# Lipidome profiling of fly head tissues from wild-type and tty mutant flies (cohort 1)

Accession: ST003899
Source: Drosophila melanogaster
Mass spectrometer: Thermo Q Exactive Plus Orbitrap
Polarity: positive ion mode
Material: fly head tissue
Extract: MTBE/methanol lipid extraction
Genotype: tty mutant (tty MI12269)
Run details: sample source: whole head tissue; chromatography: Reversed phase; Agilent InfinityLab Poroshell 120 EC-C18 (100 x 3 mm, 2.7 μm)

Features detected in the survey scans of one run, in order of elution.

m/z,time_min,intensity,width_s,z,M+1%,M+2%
429.409,17.35,4.8e4,10,-,-,-
700.609,17.35,4.8e4,9,-,-,-
490.338,17.35,4.6e4,39,-,-,-
1003.946,17.36,8.7e4,7,-,-,-
825.773,17.36,7.1e4,12,-,-,-
341.305,17.36,5.9e4,279,-,-,-
305.252,17.36,4.6e4,27,-,-,-
598.940,17.37,4.8e4,283,-,-,-
365.236,17.37,4.6e4,38,-,-,-
939.826,17.37,4.6e4,7,-,-,-
516.427,17.38,5.0e4,27,-,-,-
992.949,17.38,4.7e4,8,-,-,-
1002.942,17.40,7.6e4,12,-,-,-
964.838,17.40,7.1e4,6,-,-,-
706.650,17.40,6.1e4,16,-,-,-
722.681,17.40,5.2e4,8,-,-,-
937.819,17.41,1.5e5,13,-,-,-
963.835,17.44,8.3e4,11,-,-,-
984.896,17.45,2.5e5,12,-,-,-
895.852,17.45,7.2e4,12,1,32,-
810.752,17.45,4.8e4,7,-,-,-
427.378,17.45,4.6e4,11,-,-,-
985.899,17.47,1.8e5,12,1,37,-
664.697,17.48,6.5e4,12,-,-,-
667.631,17.48,5.0e4,8,-,-,-
663.454,17.49,5.8e4,303,-,-,-
665.624,17.52,4.9e5,10,1,43,-
684.657,17.52,3.4e5,9,-,-,-
428.891,17.54,1.6e5,285,-,-,-
710.681,17.54,1.3e5,10,1,58,-
420.296,17.54,4.9e4,285,-,-,-
687.605,17.55,4.3e5,10,1,52,14
946.880,17.55,4.1e5,15,1,69,-
685.660,17.55,5.3e4,7,-,-,-
864.838,17.56,2.8e5,10,1,60,24
339.345,17.56,1.8e5,316,-,-,-
353.175,17.56,5.8e4,278,-,-,-
883.772,17.56,4.6e4,35,-,-,-
973.899,17.60,1.0e5,12,-,-,-
683.574,17.60,5.2e4,36,-,-,-
343.154,17.60,3.9e5,322,-,-,-
1127.063,17.60,2.6e5,11,1,91,42
315.123,17.60,1.9e5,319,-,-,-
370.201,17.60,1.7e5,312,-,-,-
892.861,17.60,9.7e4,11,-,-,-
447.915,17.60,8.1e4,302,-,-,-
895.809,17.61,5.5e4,10,1,72,-
890.854,17.63,4.5e5,12,1,69,-
701.621,17.64,4.4e5,11,-,-,-
972.896,17.64,1.2e5,14,-,-,-
702.624,17.66,2.6e5,11,1,25,-
724.697,17.66,1.9e5,10,1,52,17
916.870,17.66,1.9e5,11,-,-,-
548.504,17.66,1.3e5,312,-,-,-
908.865,17.68,2.0e5,11,1,70,24
860.952,17.68,7.0e4,20,1,71,-
917.873,17.71,1.3e5,11,1,34,-
363.228,17.73,7.1e4,278,-,-,-
940.839,17.73,6.2e4,11,-,-,-
965.851,17.76,1.2e5,12,-,-,-
939.835,17.78,8.5e4,11,-,-,-
966.855,17.79,8.7e4,13,-,-,-
684.666,17.79,1.4e5,10,1,52,-
376.342,17.79,6.3e4,293,-,-,-
689.621,17.79,6.1e4,10,-,-,-
385.383,17.80,1.8e5,11,1,28,-
449.912,17.80,6.2e4,284,-,-,-
991.867,17.80,6.2e4,12,1,82,-
796.739,17.80,5.7e4,6,-,-,-
360.181,17.87,2.2e5,322,-,-,-
1012.927,17.87,1.6e5,13,1,76,36
922.881,17.87,6.5e4,15,1,62,-
699.685,17.91,5.7e4,10,1,32,-
399.399,17.92,1.4e5,10,-,-,-
703.637,17.92,5.7e4,11,1,61,-
681.655,17.92,4.7e4,8,-,-,-
400.402,17.94,4.9e4,10,-,-,-
698.682,17.95,1.1e5,9,-,-,-
950.902,17.95,4.9e4,12,-,-,-
948.896,17.98,1.7e5,13,1,75,-
595.942,17.98,5.8e4,279,-,-,-
974.912,18.00,1.2e5,16,1,81,-
430.889,18.02,2.9e5,316,-,-,-
892.869,18.02,1.2e5,10,1,64,20
1000.927,18.03,5.5e4,15,1,69,-
371.205,18.03,4.9e4,277,-,-,-
1194.113,18.04,5.6e4,10,-,-,-
918.885,18.04,1.3e5,11,-,-,-
432.886,18.05,2.3e5,319,-,-,-
919.889,18.08,9.9e4,10,1,33,-
903.000,18.10,5.7e4,23,1,64,-
937.899,18.14,5.5e4,16,1,30,-
1198.136,18.18,9.6e4,10,1,25,-
962.912,18.22,2.7e5,13,1,77,24
988.927,18.24,3.4e5,14,1,74,-
1015.947,18.24,1.6e5,15,1,39,13
1014.943,18.30,2.1e5,14,-,-,-
750.807,18.30,5.1e4,11,1,53,-
420.319,18.36,1.7e5,316,-,-,-
549.508,18.36,5.3e4,294,-,-,-
976.928,18.43,5.4e4,17,1,73,30
736.827,18.44,6.1e4,10,1,60,-
361.184,18.60,5.9e4,318,-,-,-
359.316,18.68,9.7e4,300,-,-,-
990.943,18.68,1.5e5,17,-,-,-
1016.959,18.73,1.4e5,17,1,78,33
991.947,18.73,1.1e5,18,-,-,-
1042.975,18.87,6.5e4,18,-,-,-
1043.978,18.90,4.9e4,17,-,-,-
775.810,18.94,9.5e4,12,-,-,-
503.556,18.94,5.2e4,11,1,44,-
416.374,18.95,8.4e4,291,-,-,-
774.807,18.96,1.5e5,12,-,-,-
800.823,19.06,7.0e4,13,1,65,-
1018.975,19.23,9.7e4,18,1,75,-
1044.990,19.31,7.5e4,19,-,-,-
1045.994,19.35,6.4e4,17,-,-,-
353.266,19.41,5.3e4,262,-,-,-
531.587,19.53,5.9e4,11,1,46,-
802.838,19.54,2.4e5,12,1,60,-
862.932,19.55,7.4e4,12,1,68,-
807.793,19.56,5.5e4,10,1,57,-
828.854,19.69,7.1e4,12,1,57,-
388.212,19.70,1.1e5,291,-,-,-
375.157,19.90,6.9e4,278,-,-,-
436.342,19.93,5.8e4,283,-,-,-
434.883,19.95,1.1e5,307,-,-,-
407.284,19.95,8.9e4,279,-,-,-
1073.022,20.05,5.2e4,18,-,-,-
371.163,20.07,4.7e4,236,-,-,-
406.280,20.15,3.8e5,312,-,-,-
743.419,20.20,8.0e4,224,-,-,-
835.825,20.21,5.3e4,10,1,71,-
830.869,20.23,2.3e5,12,1,67,22
559.618,20.23,5.2e4,12,1,46,-
804.854,20.23,4.7e4,10,1,54,-
321.240,20.24,6.9e4,266,-,-,-
349.181,20.28,5.0e4,261,-,-,-
454.867,20.40,5.5e4,268,-,-,-
555.890,20.44,7.5e4,289,-,-,-
384.207,20.47,2.5e5,284,-,-,-
360.324,20.47,1.1e5,250,-,-,-
464.374,20.48,6.5e4,287,-,-,-
465.207,20.53,4.8e4,214,-,-,-
452.870,20.53,6.6e4,272,-,-,-
405.186,20.53,5.2e4,211,1,22,-
309.204,20.98,6.2e4,282,-,-,-
858.900,20.99,8.2e4,13,-,-,-
859.904,21.02,6.0e4,11,1,27,-
413.266,21.13,1.2e5,251,-,-,-
888.948,21.31,6.7e4,12,1,66,23
381.298,21.32,6.0e4,260,-,-,-
392.264,21.38,4.7e4,272,-,-,-
511.077,21.50,1.3e5,204,-,-,-
393.297,21.51,1.7e5,268,-,-,-
441.298,21.53,9.6e4,270,-,-,-
451.019,21.68,1.7e5,214,-,-,-
469.030,21.68,5.1e4,160,-,-,-
307.100,21.86,8.2e4,283,-,-,-
331.209,22.06,7.9e4,164,-,-,-
516.209,22.12,1.2e5,16,1,27,-
432.281,22.13,4.6e4,19,-,-,-
354.140,22.17,7.6e4,15,-,-,-
476.307,22.17,4.8e4,20,-,-,-
337.105,22.21,2.6e5,269,-,-,-
365.136,22.22,2.7e5,267,1,24,-
365.106,22.22,8.8e4,15,-,-,-
381.111,22.25,6.3e4,15,1,25,-
728.561,22.26,7.4e4,26,1,48,-
399.179,22.26,4.3e5,12,1,20,7
433.006,22.26,2.2e5,10,1,11,-
744.556,22.26,1.4e5,23,1,43,-
740.524,22.26,5.3e4,28,1,47,-
597.012,22.26,5.2e4,8,1,18,-
351.002,22.27,2.7e5,10,1,10,-
730.577,22.27,1.3e5,22,1,45,-
742.540,22.27,8.3e4,29,1,50,-
790.563,22.27,6.6e4,23,-,-,-
338.108,22.27,5.8e4,229,-,-,-
315.085,22.27,5.4e4,12,1,18,-
515.009,22.28,1.5e5,9,1,14,-
810.528,22.28,6.1e4,11,1,49,-
353.079,22.28,5.5e4,13,1,20,-
718.540,22.29,1.1e5,27,1,45,10
366.976,22.30,4.6e4,9,-,-,-
301.142,22.31,1.7e5,25,1,17,-
426.989,22.32,1.3e5,11,1,12,-
508.992,22.32,6.8e4,9,1,17,-
344.985,22.39,4.2e5,15,1,9,-
788.546,22.42,2.1e5,25,1,49,-
716.524,22.42,9.3e4,32,-,-,-
360.959,22.42,6.9e4,15,1,10,57
786.530,22.43,1.4e5,24,1,45,-
784.515,22.45,9.2e4,26,1,46,-
782.499,22.45,6.2e4,27,1,51,-
404.994,22.50,9.4e4,18,-,-,-
322.991,22.55,2.1e5,24,-,-,-
438.944,22.56,5.1e4,24,-,-,-
436.945,22.58,5.5e4,38,-,-,-
480.980,22.59,9.1e4,22,1,19,-
358.937,22.61,5.5e4,32,-,-,-
514.931,22.63,5.2e4,30,-,-,-
361.103,22.63,4.8e4,25,1,13,-
356.941,22.65,1.5e5,35,-,-,-
398.977,22.65,1.1e5,27,-,-,-
556.967,22.65,6.1e4,24,-,-,-
497.961,22.65,4.6e4,35,-,-,-
456.943,22.66,7.9e4,38,1,11,-
654.947,22.66,7.7e4,32,-,-,-
301.045,22.67,1.7e5,29,-,-,-
496.958,22.70,3.3e5,38,-,-,-
475.012,22.70,7.8e4,36,-,-,-
319.056,22.70,7.7e4,31,-,-,-
432.927,22.70,5.3e4,40,-,-,-
730.934,22.75,4.8e4,30,-,-,-
332.995,22.96,7.7e4,51,-,-,-
